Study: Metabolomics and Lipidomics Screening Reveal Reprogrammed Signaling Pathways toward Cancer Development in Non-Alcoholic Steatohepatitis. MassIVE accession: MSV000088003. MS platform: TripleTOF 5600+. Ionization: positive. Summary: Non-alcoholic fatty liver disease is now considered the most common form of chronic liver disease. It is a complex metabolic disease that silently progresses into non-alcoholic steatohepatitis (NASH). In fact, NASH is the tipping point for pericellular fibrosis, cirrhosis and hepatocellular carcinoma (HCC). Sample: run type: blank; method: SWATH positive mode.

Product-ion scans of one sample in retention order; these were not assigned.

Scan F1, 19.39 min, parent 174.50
n  m/z  Intensity %
1  65.038  13
2  66.041  5
3  91.054  5
4  93.034  5
5  121.029  19
6  133.067  5
7  135.044  12
8  135.100  6
9  149.024  100
10  150.027  28
11  158.154  23
12  162.114  6
13  163.038  6
14  170.095  6

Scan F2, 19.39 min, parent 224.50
n  m/z  Intensity %
1  57.070  4
2  65.039  4
3  93.034  3
4  121.029  12
5  145.102  3
6  149.024  100
7  150.027  15
8  159.064  5
9  161.130  3
10  205.159  13
11  207.033  5
12  217.107  4
13  220.182  4
14  222.114  3

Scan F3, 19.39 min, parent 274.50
n  m/z  Intensity %
1  57.070  4
2  60.081  4
3  121.027  7
4  149.022  100
5  150.026  20
6  151.028  2
7  205.086  8
8  206.089  2
9  256.300  1

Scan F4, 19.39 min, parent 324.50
n  m/z  Intensity %
1  112.894  5
2  147.079  10
3  149.022  6
4  227.197  5
5  253.142  5
6  300.992  5
7  301.142  48
8  302.141  14
9  304.303  10
10  307.238  7
11  316.125  6
12  317.114  100
13  318.118  29
14  319.112  14

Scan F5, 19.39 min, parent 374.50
n  m/z  Intensity %
1  129.016  32
2  149.023  100
3  185.080  45
4  207.032  44
5  223.062  66
6  227.199  45
7  259.153  26
8  266.999  48
9  281.051  53
10  297.084  24
11  355.069  80
12  356.389  30
13  368.312  24
14  371.102  32

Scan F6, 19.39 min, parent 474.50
n  m/z  Intensity %
1  207.032  23
2  227.202  77
3  341.018  100
4  342.021  36
5  369.122  23
6  429.090  54
7  430.089  23
8  431.085  34
9  445.117  70
10  446.120  36
11  447.124  32
12  459.164  23
13  459.276  24
14  465.337  35

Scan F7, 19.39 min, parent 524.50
n  m/z  Intensity %
1  147.064  20
2  221.084  15
3  227.202  30
4  281.051  100
5  282.051  35
6  283.050  18
7  326.964  20
8  415.037  26
9  503.107  40
10  503.296  21
11  504.300  17
12  505.103  18
13  518.333  15
14  519.137  26

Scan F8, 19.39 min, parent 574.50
n  m/z  Intensity %
1  227.197  5
2  279.158  12
3  301.139  65
4  302.141  16
5  317.114  100
6  318.114  18
7  319.112  10
8  403.138  5
9  550.625  6
10  551.631  5
11  563.353  9
12  564.362  6
13  569.333  5
14  570.423  6

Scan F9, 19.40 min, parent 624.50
n  m/z  Intensity %
1  221.081  22
2  266.997  15
3  281.050  19
4  355.068  67
5  356.067  26
6  357.067  18
7  600.455  12
8  607.387  18
9  610.180  100
10  611.179  77
11  612.183  54
12  613.183  25
13  614.435  13
14  620.407  12

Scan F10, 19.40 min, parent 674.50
n  m/z  Intensity %
1  341.018  68
2  342.014  36
3  429.091  82
4  431.084  42
5  558.488  33
6  651.410  47
7  654.432  69
8  655.380  66
9  656.370  42
10  657.365  52
11  660.474  44
12  662.418  50
13  664.452  64
14  665.426  100

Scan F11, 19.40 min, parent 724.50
n  m/z  Intensity %
1  322.717  17
2  470.572  17
3  644.502  21
4  701.407  20
5  702.386  16
6  705.500  17
7  707.348  18
8  708.487  21
9  709.438  20
10  716.389  18
11  719.405  19
12  719.550  22
13  720.434  16
14  722.511  100

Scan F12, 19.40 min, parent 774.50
n  m/z  Intensity %
1  184.075  12
2  281.051  8
3  749.494  15
4  752.521  10
5  757.447  14
6  758.225  42
7  759.224  32
8  759.508  10
9  760.229  36
10  761.211  14
11  761.591  16
12  766.529  100
13  767.541  56
14  772.278  11

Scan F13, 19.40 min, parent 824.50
n  m/z  Intensity %
1  184.069  5
2  355.063  8
3  470.577  6
4  626.630  5
5  793.530  13
6  801.686  9
7  810.558  100
8  811.556  47
9  812.564  14
10  812.626  8
11  813.565  6
12  817.500  10
13  818.656  7
14  821.486  7

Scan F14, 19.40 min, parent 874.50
n  m/z  Intensity %
1  558.489  13
2  560.492  11
3  602.464  8
4  618.453  14
5  673.450  8
6  678.401  8
7  680.378  7
8  853.545  13
9  854.577  100
10  855.583  43
11  856.581  12
12  858.785  9
13  862.578  14
14  869.560  26

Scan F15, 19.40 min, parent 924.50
n  m/z  Intensity %
1  620.431  31
2  636.414  37
3  692.367  61
4  694.375  55
5  710.357  32
6  712.362  28
7  748.355  33
8  770.296  40
9  837.265  43
10  906.265  51
11  907.248  42
12  918.628  31
13  919.528  97
14  922.024  100

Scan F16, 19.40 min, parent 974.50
n  m/z  Intensity %
1  560.489  76
2  694.371  76
3  710.355  72
4  844.233  53
5  848.231  50
6  898.217  49
7  900.172  47
8  904.194  47
9  912.208  47
10  918.175  100
11  960.146  51
12  963.569  51
13  964.182  78
14  972.155  67

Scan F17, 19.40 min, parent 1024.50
n  m/z  Intensity %
1  558.498  41
2  958.138  62
3  974.127  36
4  988.090  45
5  1004.065  45
6  1005.560  36
7  1006.083  55
8  1008.101  100
9  1009.065  36
10  1010.101  55
11  1010.910  73
12  1012.089  37
13  1016.031  36
14  1022.501  73

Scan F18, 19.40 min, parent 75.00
n  m/z  Intensity %
1  51.021  10
2  53.001  16
3  53.040  5
4  56.051  4
5  58.063  5
6  59.049  100
7  60.050  10
8  60.080  8
9  61.027  11
10  68.050  5
11  69.043  29
12  70.064  12
13  72.045  5
14  72.081  7

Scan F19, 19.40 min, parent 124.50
n  m/z  Intensity %
1  58.064  26
2  59.049  21
3  59.072  11
4  65.038  87
5  66.042  8
6  72.081  9
7  73.065  19
8  80.024  19
9  93.033  34
10  108.079  8
11  118.087  28
12  121.029  100
13  122.031  12
14  122.097  9

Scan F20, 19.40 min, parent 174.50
n  m/z  Intensity %
1  65.039  15
2  66.041  4
3  93.033  4
4  117.058  4
5  121.030  21
6  122.033  5
7  135.045  7
8  135.099  6
9  149.024  100
10  150.027  22
11  158.100  7
12  158.154  25
13  163.039  4
14  163.125  5

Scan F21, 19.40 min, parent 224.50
n  m/z  Intensity %
1  57.069  3
2  65.039  3
3  93.033  3
4  121.028  13
5  133.102  2
6  149.024  100
7  150.028  10
8  159.064  4
9  177.058  2
10  205.158  14
11  206.165  3
12  207.031  4
13  217.108  3
14  220.184  3

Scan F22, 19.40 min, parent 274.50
n  m/z  Intensity %
1  57.070  3
2  60.081  4
3  121.028  6
4  149.022  100
5  150.026  13
6  151.029  2
7  205.087  6
8  206.092  1

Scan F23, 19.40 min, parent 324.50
n  m/z  Intensity %
1  59.059  7
2  91.053  7
3  112.894  5
4  147.078  12
5  149.023  6
6  227.199  10
7  240.267  5
8  300.995  8
9  301.139  46
10  302.144  10
11  304.301  12
12  317.113  100
13  318.117  29
14  319.114  17

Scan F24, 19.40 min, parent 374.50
n  m/z  Intensity %
1  129.019  25
2  149.024  100
3  163.075  24
4  185.081  48
5  207.033  51
6  223.064  49
7  227.201  56
8  259.157  28
9  267.002  34
10  281.053  38
11  355.073  64
12  356.387  27
13  368.317  32
14  371.099  26

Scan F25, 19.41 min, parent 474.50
n  m/z  Intensity %
1  112.894  24
2  227.202  71
3  341.020  100
4  342.019  41
5  343.019  26
6  429.087  69
7  430.090  25
8  431.086  24
9  445.122  75
10  446.125  36
11  447.118  29
12  451.367  29
13  459.273  33
14  465.339  37

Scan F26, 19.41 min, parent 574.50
n  m/z  Intensity %
1  227.199  10
2  279.155  10
3  301.141  100
4  302.143  15
5  317.113  95
6  318.120  18
7  319.116  12
8  403.152  11
9  550.630  14
10  551.623  8
11  563.357  17
12  564.358  13
13  568.348  11
14  570.418  12

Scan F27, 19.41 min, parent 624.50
n  m/z  Intensity %
1  221.083  12
2  281.051  13
3  355.071  47
4  356.074  20
5  357.070  18
6  610.183  100
7  610.363  11
8  611.183  61
9  611.336  13
10  612.180  40
11  613.191  27
12  614.187  16
13  614.452  9
14  622.445  9

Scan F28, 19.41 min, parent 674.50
n  m/z  Intensity %
1  221.087  47
2  341.017  70
3  355.072  57
4  356.072  26
5  385.204  26
6  429.088  100
7  430.088  41
8  431.092  41
9  652.413  30
10  655.387  71
11  662.461  30
12  664.454  38
13  665.384  29
14  670.471  29

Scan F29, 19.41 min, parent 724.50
n  m/z  Intensity %
1  291.230  19
2  336.688  24
3  468.568  18
4  556.454  18
5  701.383  32
6  702.499  21
7  704.475  21
8  705.484  40
9  708.464  27
10  710.396  21
11  713.268  18
12  714.340  30
13  714.506  28
14  722.490  100

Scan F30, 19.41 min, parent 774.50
n  m/z  Intensity %
1  281.050  7
2  503.095  6
3  749.504  13
4  752.516  13
5  758.214  41
6  759.211  25
7  760.209  18
8  762.215  10
9  762.597  12
10  763.209  7
11  766.525  100
12  767.531  35
13  768.533  20
14  769.557  9

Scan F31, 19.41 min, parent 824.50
n  m/z  Intensity %
1  355.062  8
2  470.570  6
3  551.510  6
4  608.660  5
5  793.537  7
6  801.712  5
7  802.601  8
8  807.547  7
9  809.598  7
10  810.562  100
11  811.552  59
12  812.561  17
13  815.669  8
14  822.650  5

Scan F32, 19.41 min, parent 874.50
n  m/z  Intensity %
1  486.553  17
2  542.517  19
3  544.520  17
4  546.516  17
5  560.499  22
6  618.445  25
7  620.451  22
8  632.440  17
9  634.414  18
10  678.412  18
11  854.590  100
12  855.591  76
13  856.589  20
14  869.562  25

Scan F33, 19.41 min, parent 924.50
n  m/z  Intensity %
1  692.376  38
2  694.384  54
3  696.378  39
4  710.349  31
5  712.339  41
6  750.336  29
7  752.331  40
8  754.334  32
9  766.316  30
10  768.315  37
11  770.304  42
12  919.537  42
13  921.580  36
14  922.006  100

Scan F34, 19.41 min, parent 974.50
n  m/z  Intensity %
1  470.567  70
2  620.447  47
3  694.385  72
4  698.364  63
5  712.340  77
6  714.347  45
7  846.225  45
8  860.202  100
9  900.214  87
10  902.209  51
11  930.144  41
12  955.564  52
13  956.158  66
14  964.558  50

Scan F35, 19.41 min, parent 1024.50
n  m/z  Intensity %
1  562.513  71
2  765.365  47
3  889.229  51
4  912.347  51
5  932.178  52
6  958.166  79
7  970.104  100
8  976.096  66
9  1003.671  54
10  1007.994  82
11  1010.074  95
12  1011.529  41
13  1014.120  54
14  1016.301  54

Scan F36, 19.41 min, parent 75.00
n  m/z  Intensity %
1  51.023  4
2  53.003  12
3  53.038  9
4  54.034  3
5  55.051  3
6  58.026  7
7  58.067  4
8  59.050  100
9  60.051  4
10  61.029  9
11  69.045  17
12  70.064  6
13  72.045  3
14  72.080  5

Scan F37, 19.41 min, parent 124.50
n  m/z  Intensity %
1  58.066  12
2  59.050  27
3  59.073  9
4  65.039  82
5  72.081  8
6  73.066  20
7  80.026  13
8  93.034  20
9  107.075  8
10  108.081  15
11  118.088  61
12  121.030  100
13  122.032  9
14  122.094  9

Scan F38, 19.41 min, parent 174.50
n  m/z  Intensity %
1  65.039  13
2  73.066  9
3  89.060  6
4  93.034  6
5  121.028  19
6  133.068  5
7  135.043  8
8  135.109  7
9  149.023  100
10  150.028  28
11  151.027  6
12  158.099  7
13  158.154  30
14  159.156  8

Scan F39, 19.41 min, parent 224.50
n  m/z  Intensity %
1  65.038  4
2  121.028  12
3  141.002  3
4  149.023  100
5  150.027  14
6  159.066  7
7  177.054  3
8  177.128  4
9  205.157  17
10  206.159  3
11  207.029  4
12  214.089  3
13  217.107  4
14  220.182  6

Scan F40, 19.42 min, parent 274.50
n  m/z  Intensity %
1  57.070  3
2  60.081  3
3  121.028  5
4  149.023  100
5  150.026  18
6  151.029  2
7  205.086  8
8  206.090  2
9  256.299  1

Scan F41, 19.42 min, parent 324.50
n  m/z  Intensity %
1  59.060  5
2  112.895  8
3  114.895  5
4  119.086  5
5  147.081  12
6  149.023  6
7  199.172  4
8  227.202  12
9  301.143  42
10  302.144  9
11  304.300  11
12  317.116  100
13  318.120  31
14  319.113  21

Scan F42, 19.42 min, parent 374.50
n  m/z  Intensity %
1  149.024  100
2  163.074  24
3  185.082  35
4  207.032  37
5  223.066  42
6  227.202  64
7  259.154  26
8  267.001  28
9  273.070  24
10  281.054  42
11  355.072  40
12  356.074  21
13  356.392  27
14  368.318  25

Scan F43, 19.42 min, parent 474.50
n  m/z  Intensity %
1  147.064  26
2  207.032  23
3  227.199  57
4  341.017  100
5  342.012  42
6  343.017  27
7  369.124  27
8  429.088  69
9  431.089  38
10  445.121  98
11  446.119  42
12  447.117  24
13  459.272  45
14  465.337  28

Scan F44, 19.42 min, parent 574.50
n  m/z  Intensity %
1  279.158  10
2  301.143  61
3  302.147  17
4  317.117  100
5  318.118  22
6  319.114  13
7  403.149  8
8  550.633  8
9  551.628  6
10  556.445  10
11  563.361  12
12  567.327  7
13  570.422  7
14  571.416  6

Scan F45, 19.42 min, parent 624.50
n  m/z  Intensity %
1  221.085  17
2  267.003  9
3  281.056  13
4  355.073  65
5  356.070  23
6  357.073  11
7  610.188  100
8  611.188  68
9  611.347  9
10  612.183  42
11  613.191  31
12  613.349  11
13  614.183  11
14  622.399  11

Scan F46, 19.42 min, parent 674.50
n  m/z  Intensity %
1  221.087  34
2  341.020  63
3  342.021  20
4  355.074  33
5  356.068  21
6  429.092  100
7  430.090  35
8  431.093  25
9  654.440  23
10  659.385  20
11  661.453  26
12  662.463  27
13  664.468  45
14  665.452  28

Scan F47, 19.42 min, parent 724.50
n  m/z  Intensity %
1  260.759  14
2  423.146  17
3  603.513  14
4  632.401  21
5  701.400  29
6  701.457  17
7  705.278  19
8  705.486  16
9  708.482  43
10  711.427  15
11  714.467  16
12  719.537  36
13  721.477  15
14  722.503  100

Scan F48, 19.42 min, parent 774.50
n  m/z  Intensity %
1  184.072  6
2  749.496  11
3  757.428  8
4  758.221  28
5  759.231  23
6  760.221  15
7  760.588  15
8  761.595  7
9  762.196  8
10  765.368  7
11  766.524  100
12  767.523  59
13  768.536  7
14  772.466  7

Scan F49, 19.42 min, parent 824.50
n  m/z  Intensity %
1  355.071  5
2  468.574  5
3  576.582  3
4  633.580  4
5  634.555  4
6  684.606  5
7  732.554  4
8  793.515  6
9  810.556  100
10  811.554  49
11  812.581  14
12  813.572  4
13  818.442  6
14  822.556  5

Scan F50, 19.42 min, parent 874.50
n  m/z  Intensity %
1  616.445  10
2  618.447  10
3  645.570  11
4  647.560  13
5  666.499  10
6  668.500  10
7  671.456  9
8  676.414  9
9  682.395  11
10  854.587  100
11  855.579  48
12  856.602  12
13  863.443  12
14  869.573  19

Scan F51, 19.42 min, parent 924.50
n  m/z  Intensity %
1  632.420  29
2  690.386  33
3  694.385  45
4  708.352  45
5  710.342  25
6  770.321  30
7  772.315  27
8  784.290  39
9  806.330  26
10  884.233  25
11  906.266  49
12  919.543  57
13  922.000  100
14  922.996  48

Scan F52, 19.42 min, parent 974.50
n  m/z  Intensity %
1  692.367  61
2  708.351  95
3  846.225  71
4  848.247  64
5  856.227  75
6  862.219  69
7  900.203  100
8  910.215  67
9  914.179  64
10  916.184  70
11  954.534  61
12  958.158  75
13  970.206  69
14  972.148  69

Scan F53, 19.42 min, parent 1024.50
n  m/z  Intensity %
1  484.555  66
2  660.486  58
3  708.353  77
4  956.180  85
5  960.154  77
6  971.178  59
7  974.095  86
8  1003.142  64
9  1004.096  76
10  1006.082  84
11  1008.073  68
12  1016.201  72
13  1017.165  56
14  1017.877  100

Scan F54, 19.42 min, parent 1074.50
n  m/z  Intensity %
1  112.897  20
2  694.363  12
3  816.343  13
4  908.405  14
5  919.870  9
6  978.144  9
7  986.112  29
8  994.121  14
9  1002.096  10
10  1055.315  20
11  1068.346  100
12  1068.620  15
13  1069.535  15
14  1070.796  20

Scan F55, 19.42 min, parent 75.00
n  m/z  Intensity %
1  51.022  5
2  53.003  11
3  53.040  6
4  55.053  5
5  56.051  4
6  59.049  100
7  60.052  8
8  60.079  4
9  65.039  6
10  69.045  16
11  70.064  10
12  72.044  4
13  72.082  3
14  73.061  9

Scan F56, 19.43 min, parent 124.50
n  m/z  Intensity %
1  58.066  35
2  59.050  27
3  59.074  9
4  65.039  100
5  72.083  13
6  73.066  20
7  77.041  10
8  80.025  10
9  93.035  24
10  107.073  12
11  118.087  41
12  120.081  9
13  121.030  75
14  122.097  11

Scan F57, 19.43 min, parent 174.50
n  m/z  Intensity %
1  65.038  15
2  66.041  7
3  73.065  5
4  93.033  6
5  121.029  22
6  122.033  6
7  135.043  9
8  135.103  6
9  149.024  100
10  150.027  30
11  151.031  5
12  158.098  5
13  158.154  29
14  163.129  5

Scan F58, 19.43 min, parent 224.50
n  m/z  Intensity %
1  57.069  4
2  65.038  4
3  121.028  13
4  149.023  100
5  150.027  13
6  159.065  6
7  203.143  5
8  205.158  17
9  206.164  4
10  214.088  5
11  217.107  5
12  219.172  7
13  220.179  8
14  222.111  4

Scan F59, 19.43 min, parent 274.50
n  m/z  Intensity %
1  57.070  4
2  60.081  4
3  121.029  5
4  149.023  100
5  150.027  18
6  151.029  2
7  205.087  8
8  206.091  2
9  256.299  2

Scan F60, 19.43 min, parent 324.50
n  m/z  Intensity %
1  59.061  9
2  98.985  7
3  112.897  11
4  114.892  7
5  147.081  14
6  149.025  8
7  227.200  21
8  300.997  8
9  301.142  31
10  302.143  12
11  304.300  16
12  317.117  100
13  318.119  23
14  319.116  15

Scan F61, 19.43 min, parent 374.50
n  m/z  Intensity %
1  149.024  100
2  185.080  26
3  223.064  34
4  227.203  69
5  259.152  36
6  266.999  34
7  273.067  26
8  281.053  31
9  355.072  64
10  356.069  30
11  357.068  26
12  361.218  27
13  368.314  53
14  371.104  55

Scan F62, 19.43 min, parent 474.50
n  m/z  Intensity %
1  147.067  27
2  221.081  22
3  227.201  56
4  341.019  100
5  342.017  32
6  429.088  62
7  430.093  23
8  445.114  81
9  446.122  35
10  447.114  39
11  459.171  26
12  459.275  32
13  465.337  33
14  466.343  21

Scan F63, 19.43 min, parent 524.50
n  m/z  Intensity %
1  281.052  100
2  282.055  36
3  283.048  17
4  341.016  19
5  415.038  21
6  503.110  47
7  503.300  17
8  504.112  22
9  504.307  18
10  505.106  18
11  519.138  44
12  519.319  18
13  520.143  19
14  521.139  19

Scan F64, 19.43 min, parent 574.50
n  m/z  Intensity %
1  279.160  7
2  301.142  70
3  302.146  8
4  317.117  100
5  318.121  16
6  319.119  8
7  512.415  6
8  550.631  18
9  553.323  8
10  554.426  7
11  555.205  7
12  556.429  9
13  563.351  13
14  564.368  9

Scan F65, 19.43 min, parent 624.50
n  m/z  Intensity %
1  221.084  17
2  281.051  10
3  355.071  46
4  356.069  17
5  357.065  11
6  602.437  9
7  607.383  8
8  610.184  100
9  611.183  77
10  611.372  9
11  612.183  59
12  613.179  26
13  614.180  13
14  620.422  8

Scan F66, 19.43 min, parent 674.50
n  m/z  Intensity %
1  341.016  74
2  355.071  42
3  356.076  37
4  429.087  100
5  430.087  40
6  431.080  39
7  651.414  47
8  655.377  37
9  656.375  68
10  661.457  49
11  663.399  57
12  664.463  53
13  667.425  45
14  674.508  41

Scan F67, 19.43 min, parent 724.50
n  m/z  Intensity %
1  564.497  16
2  700.368  13
3  701.400  18
4  705.487  9
5  706.373  17
6  708.362  14
7  709.427  16
8  711.399  12
9  714.382  10
10  714.542  9
11  715.582  16
12  720.602  16
13  721.329  21
14  722.491  100

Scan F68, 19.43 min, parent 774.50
n  m/z  Intensity %
1  184.075  6
2  749.487  11
3  750.503  6
4  758.224  21
5  759.214  18
6  759.443  8
7  760.210  10
8  760.564  9
9  761.215  11
10  761.393  5
11  764.570  6
12  766.530  100
13  767.529  47
14  768.544  15

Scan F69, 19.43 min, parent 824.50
n  m/z  Intensity %
1  690.368  5
2  793.544  6
3  794.535  6
4  801.463  6
5  810.561  100
6  811.567  46
7  811.691  7
8  812.564  20
9  813.567  6
10  815.688  8
11  817.635  4
12  818.478  6
13  819.562  5
14  820.562  6

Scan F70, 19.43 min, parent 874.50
n  m/z  Intensity %
1  560.485  15
2  618.449  12
3  634.406  16
4  645.550  12
5  673.456  13
6  678.404  16
7  838.561  12
8  853.662  12
9  854.569  100
10  855.581  51
11  856.577  16
12  868.559  13
13  869.561  15
14  871.576  16

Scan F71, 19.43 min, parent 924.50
n  m/z  Intensity %
1  634.416  25
2  636.413  23
3  692.377  34
4  708.348  26
5  750.331  21
6  768.303  33
7  770.299  30
8  782.266  26
9  905.670  24
10  907.249  20
11  919.530  21
12  920.543  21
13  922.016  100
14  922.994  21

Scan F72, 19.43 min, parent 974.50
n  m/z  Intensity %
1  618.446  52
2  636.427  59
3  694.367  53
4  698.365  64
5  712.336  67
6  844.229  56
7  856.231  66
8  900.204  60
9  902.195  56
10  904.181  56
11  914.187  58
12  918.155  100
13  932.128  64
14  960.147  95

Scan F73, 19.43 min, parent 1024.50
n  m/z  Intensity %
1  634.392  51
2  710.350  44
3  930.176  45
4  938.233  39
5  957.163  43
6  960.215  40
7  974.131  46
8  976.144  63
9  1004.083  59
10  1005.166  41
11  1006.074  100
12  1009.603  53
13  1010.052  58
14  1017.120  47

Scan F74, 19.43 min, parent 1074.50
n  m/z  Intensity %
1  692.381  57
2  706.334  41
3  710.366  70
4  904.216  84
5  978.133  44
6  990.105  49
7  992.071  49
8  992.143  59
9  994.101  49
10  1035.089  40
11  1051.886  40
12  1053.591  100
13  1058.244  50
14  1068.934  81

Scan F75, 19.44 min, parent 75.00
n  m/z  Intensity %
1  53.002  12
2  53.039  8
3  56.049  2
4  58.029  4
5  59.050  100
6  60.047  6
7  60.082  7
8  61.027  7
9  65.037  4
10  69.044  25
11  70.067  12
12  72.045  7
13  72.082  11
14  73.064  3

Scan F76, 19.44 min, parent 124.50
n  m/z  Intensity %
1  58.066  27
2  59.049  28
3  59.072  12
4  65.040  100
5  72.081  11
6  73.065  21
7  77.039  11
8  80.025  11
9  93.034  25
10  93.058  8
11  118.086  53
12  121.028  90
13  122.033  10
14  122.096  14

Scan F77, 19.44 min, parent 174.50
n  m/z  Intensity %
1  65.039  14
2  73.064  7
3  115.054  6
4  121.027  22
5  121.096  7
6  135.042  11
7  135.108  7
8  149.023  100
9  150.026  16
10  158.095  8
11  158.154  36
12  161.098  7
13  163.039  8
14  163.124  7

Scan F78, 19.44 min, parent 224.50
n  m/z  Intensity %
1  57.069  4
2  65.038  5
3  121.029  13
4  149.023  100
5  150.027  9
6  159.068  6
7  203.149  4
8  205.159  22
9  206.161  4
10  215.140  4
11  217.106  5
12  219.174  4
13  220.184  6
14  222.114  4

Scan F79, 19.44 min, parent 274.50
n  m/z  Intensity %
1  57.070  3
2  60.081  3
3  121.028  5
4  149.023  100
5  150.027  13
6  151.028  2
7  205.086  8
8  206.089  2
9  256.298  1

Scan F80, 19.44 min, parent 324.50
n  m/z  Intensity %
1  59.061  7
2  91.055  8
3  112.897  11
4  114.895  7
5  147.081  15
6  199.172  6
7  227.203  20
8  301.144  48
9  302.142  10
10  304.303  14
11  305.299  11
12  317.116  100
13  318.124  21
14  319.115  14

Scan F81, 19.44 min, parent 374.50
n  m/z  Intensity %
1  129.018  23
2  149.023  100
3  163.076  22
4  185.080  27
5  207.029  26
6  223.065  27
7  227.200  65
8  259.160  31
9  267.001  27
10  273.067  32
11  281.049  26
12  355.072  48
13  356.386  21
14  368.314  27

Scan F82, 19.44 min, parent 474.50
n  m/z  Intensity %
1  147.067  27
2  207.033  26
3  227.203  59
4  341.021  74
5  342.015  28
6  343.013  33
7  429.090  55
8  430.091  25
9  445.116  100
10  446.125  33
11  447.120  28
12  457.267  20
13  459.273  32
14  465.344  38

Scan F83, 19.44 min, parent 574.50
n  m/z  Intensity %
1  279.161  13
2  301.143  70
3  302.145  8
4  317.115  100
5  318.118  22
6  319.115  10
7  550.629  13
8  556.445  10
9  563.356  13
10  564.341  7
11  567.329  9
12  568.324  10
13  570.427  8
14  571.415  7

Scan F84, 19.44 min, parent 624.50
n  m/z  Intensity %
1  221.083  15
2  281.055  14
3  336.693  10
4  355.071  66
5  356.069  26
6  357.074  17
7  401.982  11
8  610.178  100
9  611.183  72
10  611.354  12
11  612.177  71
12  613.194  24
13  614.180  13
14  621.426  10

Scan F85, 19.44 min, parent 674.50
n  m/z  Intensity %
1  112.894  33
2  221.081  61
3  341.015  93
4  342.017  60
5  355.070  84
6  429.090  100
7  430.087  62
8  431.081  79
9  651.402  36
10  655.375  76
11  664.465  53
12  665.417  62
13  666.428  60
14  670.373  33

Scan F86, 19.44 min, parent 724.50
n  m/z  Intensity %
1  700.417  9
2  701.403  19
3  702.515  14
4  705.487  17
5  707.398  13
6  708.506  12
7  709.470  14
8  710.449  10
9  712.503  8
10  713.407  10
11  717.329  11
12  720.184  14
13  721.466  10
14  722.501  100

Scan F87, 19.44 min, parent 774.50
n  m/z  Intensity %
1  177.115  6
2  749.504  8
3  753.479  8
4  758.212  21
5  759.231  21
6  759.546  9
7  760.220  13
8  761.452  10
9  761.573  5
10  764.439  5
11  766.533  100
12  767.531  46
13  768.535  18
14  771.493  8

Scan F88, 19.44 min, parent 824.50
n  m/z  Intensity %
1  356.099  5
2  526.544  5
3  528.529  4
4  579.546  5
5  801.446  5
6  806.582  6
7  808.514  4
8  810.397  8
9  810.562  100
10  811.564  54
11  812.559  18
12  813.684  6
13  814.470  7
14  819.421  5

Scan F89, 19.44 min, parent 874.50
n  m/z  Intensity %
1  562.485  15
2  645.555  13
3  650.514  17
4  668.490  13
5  673.445  16
6  678.389  21
7  687.426  14
8  837.569  18
9  854.586  100
10  855.581  36
11  861.697  17
12  862.507  19
13  869.556  18
14  870.559  14

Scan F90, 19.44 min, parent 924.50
n  m/z  Intensity %
1  692.374  18
2  694.377  25
3  696.372  16
4  708.352  22
5  710.345  20
6  738.340  14
7  770.320  15
8  782.258  16
9  826.274  15
10  906.253  23
11  907.258  18
12  919.531  30
13  920.541  17
14  921.995  100

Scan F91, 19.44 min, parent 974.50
n  m/z  Intensity %
1  560.494  49
2  562.478  45
3  690.362  69
4  694.366  100
5  712.366  70
6  828.257  45
7  844.238  57
8  846.241  77
9  858.214  44
10  860.211  89
11  900.217  72
12  904.187  82
13  970.113  56
14  972.116  88
